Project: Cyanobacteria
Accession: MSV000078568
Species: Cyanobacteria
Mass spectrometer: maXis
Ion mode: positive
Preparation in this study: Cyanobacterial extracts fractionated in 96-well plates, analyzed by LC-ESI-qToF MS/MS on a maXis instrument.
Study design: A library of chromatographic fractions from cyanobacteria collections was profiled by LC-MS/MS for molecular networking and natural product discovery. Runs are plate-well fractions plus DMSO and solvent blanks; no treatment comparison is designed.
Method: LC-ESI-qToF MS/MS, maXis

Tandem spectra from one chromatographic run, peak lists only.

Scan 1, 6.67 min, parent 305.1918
strong (>30%): 185.1094 275.1995 276.1966 247.2172 275.0404 192.9155 286.1616 203.1630 173.1297 281.0603

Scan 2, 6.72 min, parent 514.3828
strong (>30%): 236.1507
medium (5-30%): 341.3023 353.3055 375.1589 399.0069 496.3990 274.1100 145.1038 163.1433 342.3040

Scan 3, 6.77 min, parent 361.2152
strong (>30%): 307.1443 322.2010 333.2983 268.9447 145.0463 274.9377 308.1636 349.9279 178.0667 203.0664

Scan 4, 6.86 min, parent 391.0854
strong (>30%): 149.0249 281.2072 260.1586 251.8262 389.2708 279.1684 363.2243 347.2564 388.2073 310.9688

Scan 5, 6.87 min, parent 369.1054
strong (>30%): 243.0615 166.0784 196.0879 165.0704 261.0648 363.9188 109.0652 97.0642 291.1969 245.9641

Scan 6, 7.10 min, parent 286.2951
strong (>30%): 284.3299 268.3008 220.9356
medium (5-30%): 170.8430 180.9893 235.9084 113.0501 244.2094 240.8990 141.1275

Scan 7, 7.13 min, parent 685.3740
strong (>30%): 497.3098 523.3522 258.0738 293.1597 605.1528 203.1431 226.9680 428.8080 361.1750 312.2405

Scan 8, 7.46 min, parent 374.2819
strong (>30%): 259.1524 168.0866 173.1402 143.8885 298.9539 210.9669 261.1620 335.2015 155.9414 243.1255

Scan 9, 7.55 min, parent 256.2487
strong (>30%): 237.1883 234.8034 183.9090 216.1117 145.0991 192.8436 149.0697 170.0066 213.9200 214.0219

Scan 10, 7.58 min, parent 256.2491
strong (>30%): 113.0671 179.0480 158.9355 184.9822 219.1416 214.2198 214.9157 246.2541 215.1792 190.1252

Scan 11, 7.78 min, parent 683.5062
strong (>30%): 353.2657
medium (5-30%): 354.2701 351.2520 355.2758
weak (<5%): 515.3948 352.2565 250.1417 249.1485

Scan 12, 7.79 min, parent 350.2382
strong (>30%): 313.2088 331.2246 249.1472 311.1848 231.1458 131.0029 223.0516 274.1396 239.2382 223.7560
